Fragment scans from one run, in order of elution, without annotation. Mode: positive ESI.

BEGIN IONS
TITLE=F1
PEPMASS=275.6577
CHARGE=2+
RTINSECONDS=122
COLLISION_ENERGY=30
69.0339 13
72.0811 15
81.0337 22
84.0808 83
85.0285 86
86.0965 100
97.0285 19
99.0443 13
127.0387 17
128.1069 32
129.1020 36
130.0861 26
143.1175 29
147.1124 15
164.1075 19
171.1131 18
215.6358 23
230.1393 16
233.6359 56
257.1591 14
258.1418 18
388.2545 26
END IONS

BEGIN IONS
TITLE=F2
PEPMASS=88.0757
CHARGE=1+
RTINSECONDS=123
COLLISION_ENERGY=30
70.0656 3
88.0758 100
END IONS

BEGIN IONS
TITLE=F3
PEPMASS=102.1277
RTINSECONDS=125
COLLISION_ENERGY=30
74.4579 87
79.2050 75
81.7220 100
END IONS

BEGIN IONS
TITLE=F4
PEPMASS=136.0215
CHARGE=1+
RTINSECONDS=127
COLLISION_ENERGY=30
60.8809 30
64.3054 28
81.2443 27
102.7908 25
103.2091 30
110.3005 26
118.4268 28
122.8017 26
124.9009 25
127.6611 32
136.0213 100
END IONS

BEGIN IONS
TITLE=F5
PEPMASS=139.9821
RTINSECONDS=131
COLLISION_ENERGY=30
52.1025 13
58.1236 15
70.6623 15
83.5258 14
116.9658 100
127.9077 14
139.9820 59
END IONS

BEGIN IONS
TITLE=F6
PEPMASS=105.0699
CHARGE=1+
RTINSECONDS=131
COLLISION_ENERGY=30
56.2199 89
57.8585 100
80.6198 92
86.9522 96
END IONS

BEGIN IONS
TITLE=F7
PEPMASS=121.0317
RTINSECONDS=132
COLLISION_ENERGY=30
54.7696 100
60.1704 90
65.1862 83
82.7186 81
88.1227 88
90.1848 81
90.6007 85
95.5423 76
111.2919 84
END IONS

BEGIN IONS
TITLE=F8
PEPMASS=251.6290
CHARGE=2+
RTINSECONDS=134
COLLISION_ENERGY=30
59.0497 49
64.5912 9
69.0342 14
72.0450 10
81.0338 10
85.0285 40
86.0966 28
87.0442 12
91.0388 9
92.4935 8
98.9842 87
110.0711 50
124.1629 10
128.1068 20
156.0770 100
157.0811 14
174.9906 10
191.6080 18
209.1037 18
209.6084 18
226.8282 9
227.1150 38
END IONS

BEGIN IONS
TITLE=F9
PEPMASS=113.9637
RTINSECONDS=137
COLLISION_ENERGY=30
52.7312 100
59.0250 95
END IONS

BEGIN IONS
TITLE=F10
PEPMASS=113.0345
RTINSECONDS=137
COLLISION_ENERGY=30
51.4283 100
75.9230 91
81.1090 98
END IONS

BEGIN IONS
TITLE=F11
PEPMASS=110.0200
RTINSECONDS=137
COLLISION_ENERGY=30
51.4011 71
76.4961 100
76.7009 74
88.5586 75
90.5941 73
END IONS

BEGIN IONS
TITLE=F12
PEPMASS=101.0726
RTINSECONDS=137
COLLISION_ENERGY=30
93.5955 97
97.4238 100
END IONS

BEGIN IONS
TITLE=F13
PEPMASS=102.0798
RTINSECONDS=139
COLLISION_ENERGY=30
53.5780 47
69.4264 100
83.8543 54
97.4265 61
END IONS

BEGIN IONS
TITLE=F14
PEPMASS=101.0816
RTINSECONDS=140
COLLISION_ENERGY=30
60.2269 94
63.5476 87
68.2080 86
77.1861 100
END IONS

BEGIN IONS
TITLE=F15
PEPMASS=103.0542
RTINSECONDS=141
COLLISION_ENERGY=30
61.1972 83
72.8440 100
84.8753 92
END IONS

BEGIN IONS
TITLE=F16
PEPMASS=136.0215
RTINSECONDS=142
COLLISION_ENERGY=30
64.0167 20
68.8009 85
97.4220 34
97.4274 28
136.0213 100
END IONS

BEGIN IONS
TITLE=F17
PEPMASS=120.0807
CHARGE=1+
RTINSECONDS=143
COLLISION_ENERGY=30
60.9094 100
93.4820 96
END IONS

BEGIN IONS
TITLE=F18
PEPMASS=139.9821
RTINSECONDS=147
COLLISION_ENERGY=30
67.9149 13
80.9461 16
116.9660 100
139.9823 64
END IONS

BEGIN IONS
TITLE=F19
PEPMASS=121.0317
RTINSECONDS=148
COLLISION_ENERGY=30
65.2001 30
68.6827 59
68.6863 62
97.4253 100
113.3849 30
END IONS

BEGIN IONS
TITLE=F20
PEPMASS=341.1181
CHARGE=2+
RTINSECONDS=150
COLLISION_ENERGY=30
69.9558 42
70.0293 100
76.0396 91
84.0808 34
87.0554 28
88.0394 38
91.0571 36
99.0549 27
116.0703 28
130.0651 75
132.0805 58
145.0610 45
159.0917 62
170.0599 64
191.0654 33
261.9742 26
266.0928 29
305.1153 28
323.1241 95
332.6061 65
359.0289 55
569.8911 29
END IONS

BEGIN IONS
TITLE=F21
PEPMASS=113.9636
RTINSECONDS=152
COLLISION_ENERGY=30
67.4890 48
69.8200 100
70.4042 54
97.4254 55
END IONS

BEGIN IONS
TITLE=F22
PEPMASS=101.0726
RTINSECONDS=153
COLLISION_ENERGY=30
63.8170 94
71.4661 100
END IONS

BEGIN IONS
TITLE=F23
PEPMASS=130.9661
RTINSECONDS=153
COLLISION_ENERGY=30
56.6506 59
61.2030 63
68.3010 57
70.0314 100
81.6052 55
85.8253 67
END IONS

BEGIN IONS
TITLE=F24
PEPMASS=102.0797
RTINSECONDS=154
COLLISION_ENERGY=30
50.0314 60
50.8718 67
67.3877 65
70.1300 100
END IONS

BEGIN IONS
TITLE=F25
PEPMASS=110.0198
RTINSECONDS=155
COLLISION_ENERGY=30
51.4858 83
57.5729 98
70.6486 89
72.7315 100
83.0062 85
90.4404 81
90.8631 86
101.9272 87
END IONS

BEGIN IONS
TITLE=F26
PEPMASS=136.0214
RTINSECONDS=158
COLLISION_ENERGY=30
68.4685 100
75.6694 23
97.4227 39
97.4279 37
108.2643 26
115.6051 29
136.0216 61
END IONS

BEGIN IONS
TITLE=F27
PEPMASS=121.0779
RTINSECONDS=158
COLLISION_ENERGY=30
55.6917 69
56.0595 79
56.4336 61
56.9949 73
67.2326 66
70.6507 70
80.2610 64
97.4232 100
END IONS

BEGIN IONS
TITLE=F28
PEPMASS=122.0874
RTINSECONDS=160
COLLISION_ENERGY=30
83.4152 86
86.8941 100
96.4232 98
END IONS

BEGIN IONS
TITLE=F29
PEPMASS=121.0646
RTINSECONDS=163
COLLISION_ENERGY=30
55.2899 99
62.2677 93
64.6845 99
66.3225 83
70.0586 100
81.8342 89
115.7002 89
END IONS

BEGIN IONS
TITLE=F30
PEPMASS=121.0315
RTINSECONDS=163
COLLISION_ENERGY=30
52.1104 44
57.6249 37
59.6997 38
67.1787 39
68.8820 100
78.7812 53
97.4258 79
117.8115 43
END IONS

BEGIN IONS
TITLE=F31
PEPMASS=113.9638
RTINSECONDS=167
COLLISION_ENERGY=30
50.9497 86
52.0355 79
52.1515 81
54.5680 88
57.2322 77
68.5132 96
97.4230 100
END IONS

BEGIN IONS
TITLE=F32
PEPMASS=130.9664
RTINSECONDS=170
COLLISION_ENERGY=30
55.0401 100
60.0477 94
61.0462 91
88.0268 81
96.0777 80
END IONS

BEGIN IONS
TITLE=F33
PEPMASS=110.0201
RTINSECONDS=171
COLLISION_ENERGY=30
55.2688 74
70.4163 100
75.0813 78
76.9705 65
108.3031 66
END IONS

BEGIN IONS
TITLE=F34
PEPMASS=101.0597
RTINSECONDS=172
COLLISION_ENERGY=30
58.4857 100
END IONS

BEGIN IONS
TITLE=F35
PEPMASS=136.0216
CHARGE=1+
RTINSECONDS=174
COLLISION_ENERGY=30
61.3943 28
68.2359 32
68.4653 80
68.4691 59
80.3565 32
82.8301 28
95.3114 35
97.4222 55
97.4278 63
103.4926 31
110.9190 34
118.6450 31
120.4060 35
125.0029 31
131.7984 30
136.0215 100
END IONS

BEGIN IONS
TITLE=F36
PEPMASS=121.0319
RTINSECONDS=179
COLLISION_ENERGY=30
57.2487 81
78.0319 100
97.4255 91
END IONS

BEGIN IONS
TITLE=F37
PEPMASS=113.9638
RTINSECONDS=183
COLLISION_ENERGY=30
52.6428 51
69.8233 100
74.2881 68
96.6528 59
97.4213 60
97.4274 76
98.5772 62
END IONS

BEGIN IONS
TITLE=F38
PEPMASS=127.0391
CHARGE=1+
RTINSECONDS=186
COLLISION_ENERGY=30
59.7472 100
END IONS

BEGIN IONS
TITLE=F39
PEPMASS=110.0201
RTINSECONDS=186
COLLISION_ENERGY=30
63.7615 76
70.1078 100
71.5811 71
95.0058 65
97.4260 93
END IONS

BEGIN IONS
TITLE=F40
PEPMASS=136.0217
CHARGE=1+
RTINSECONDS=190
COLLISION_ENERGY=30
55.2054 26
68.6249 25
75.3458 28
97.4227 29
122.1951 25
136.0214 100
END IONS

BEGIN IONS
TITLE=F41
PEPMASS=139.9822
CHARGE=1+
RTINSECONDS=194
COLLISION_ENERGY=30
52.8378 20
70.3154 15
97.0562 16
105.5697 18
108.1918 16
109.8047 16
116.6226 18
116.9659 100
139.9823 67
END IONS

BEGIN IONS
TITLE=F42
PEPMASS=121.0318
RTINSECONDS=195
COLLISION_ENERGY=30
50.4821 78
58.8757 82
70.0595 100
72.8730 88
76.4287 83
81.1243 94
82.4693 85
83.1857 91
END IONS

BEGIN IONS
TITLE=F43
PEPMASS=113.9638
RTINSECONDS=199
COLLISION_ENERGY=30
64.9174 58
69.8203 100
69.8237 75
81.2657 61
96.8171 63
105.7197 58
END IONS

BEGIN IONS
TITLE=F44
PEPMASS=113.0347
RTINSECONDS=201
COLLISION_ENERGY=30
56.2388 62
61.5644 67
61.8206 80
97.4241 100
98.0885 69
END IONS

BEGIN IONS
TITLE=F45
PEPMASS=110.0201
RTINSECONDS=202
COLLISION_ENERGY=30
54.6042 96
69.2348 100
END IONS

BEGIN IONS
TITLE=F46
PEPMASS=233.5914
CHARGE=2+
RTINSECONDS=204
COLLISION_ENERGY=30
56.0500 10
74.0063 12
74.0605 100
84.0807 14
86.0964 26
88.0215 20
100.0212 10
130.0651 29
132.0808 18
132.1017 25
145.0314 13
157.5515 50
159.0910 11
166.0647 23
170.0602 47
175.1317 11
180.5539 71
181.0562 13
202.0746 18
215.0632 14
288.0807 12
387.2127 10
END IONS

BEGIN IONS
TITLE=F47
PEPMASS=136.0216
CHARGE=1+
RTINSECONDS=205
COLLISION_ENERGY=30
68.7212 70
68.7250 71
79.9999 34
94.8462 33
97.4265 80
103.0983 37
136.0215 100
END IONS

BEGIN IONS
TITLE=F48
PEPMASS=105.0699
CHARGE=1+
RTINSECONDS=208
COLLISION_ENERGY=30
54.1692 83
58.5127 85
60.6980 83
70.2366 81
97.9926 100
102.5154 82
END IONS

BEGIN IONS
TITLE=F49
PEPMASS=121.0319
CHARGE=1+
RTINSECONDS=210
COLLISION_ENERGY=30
50.2331 100
70.5619 97
END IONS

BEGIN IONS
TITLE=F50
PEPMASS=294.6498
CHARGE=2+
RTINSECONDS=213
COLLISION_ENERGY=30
70.0656 15
70.6562 4
84.0447 5
84.0811 7
86.0966 100
87.1002 4
112.0871 9
130.0862 4
157.1080 4
182.5142 3
226.6251 5
240.6230 5
257.0584 4
272.1391 10
286.1375 21
286.6389 6
421.7514 3
430.1878 6
441.1531 5
458.1820 22
459.1853 5
475.2083 6
END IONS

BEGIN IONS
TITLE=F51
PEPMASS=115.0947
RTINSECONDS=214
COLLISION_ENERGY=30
56.0594 100
58.7440 89
62.9072 97
63.9629 81
END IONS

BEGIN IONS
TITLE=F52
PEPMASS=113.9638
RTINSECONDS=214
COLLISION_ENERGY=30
61.8887 38
69.3891 100
84.8344 37
87.9343 38
97.4266 38
102.5144 38
END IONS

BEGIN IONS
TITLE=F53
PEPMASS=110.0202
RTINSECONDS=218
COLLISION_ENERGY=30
51.9955 54
65.9971 57
69.6065 100
69.6822 47
75.7515 46
78.4145 51
89.6171 50
97.4250 67
105.2114 52
END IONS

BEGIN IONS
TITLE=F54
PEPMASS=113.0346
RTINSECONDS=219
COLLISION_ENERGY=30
62.2258 71
72.3731 80
105.7076 100
END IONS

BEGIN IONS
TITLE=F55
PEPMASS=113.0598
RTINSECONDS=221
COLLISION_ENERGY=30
50.8566 91
103.4026 100
110.7617 99
END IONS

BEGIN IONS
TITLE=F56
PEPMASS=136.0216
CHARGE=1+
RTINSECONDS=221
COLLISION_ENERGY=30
56.9431 39
87.9996 38
112.0658 31
136.0217 100
END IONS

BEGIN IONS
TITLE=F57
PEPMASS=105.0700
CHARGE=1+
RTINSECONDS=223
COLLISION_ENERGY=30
70.9667 90
82.4659 86
92.6524 83
97.4246 100
100.3035 96
END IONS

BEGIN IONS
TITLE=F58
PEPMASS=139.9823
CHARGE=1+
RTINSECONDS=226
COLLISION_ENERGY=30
52.8453 18
53.2396 20
56.1056 18
68.4656 18
68.4684 100
70.2613 17
76.8174 22
80.9452 24
97.4215 32
97.4271 37
102.5716 17
116.9659 98
139.9820 84
END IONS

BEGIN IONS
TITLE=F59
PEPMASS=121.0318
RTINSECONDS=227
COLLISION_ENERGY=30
68.3133 100
78.6225 17
96.1993 16
97.4251 54
END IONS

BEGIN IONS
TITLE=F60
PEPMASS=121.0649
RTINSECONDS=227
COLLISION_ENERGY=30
52.2897 87
55.1316 96
55.5484 100
58.8617 97
115.5387 99
END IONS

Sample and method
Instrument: Thermo Scientific Q Exactive Plus
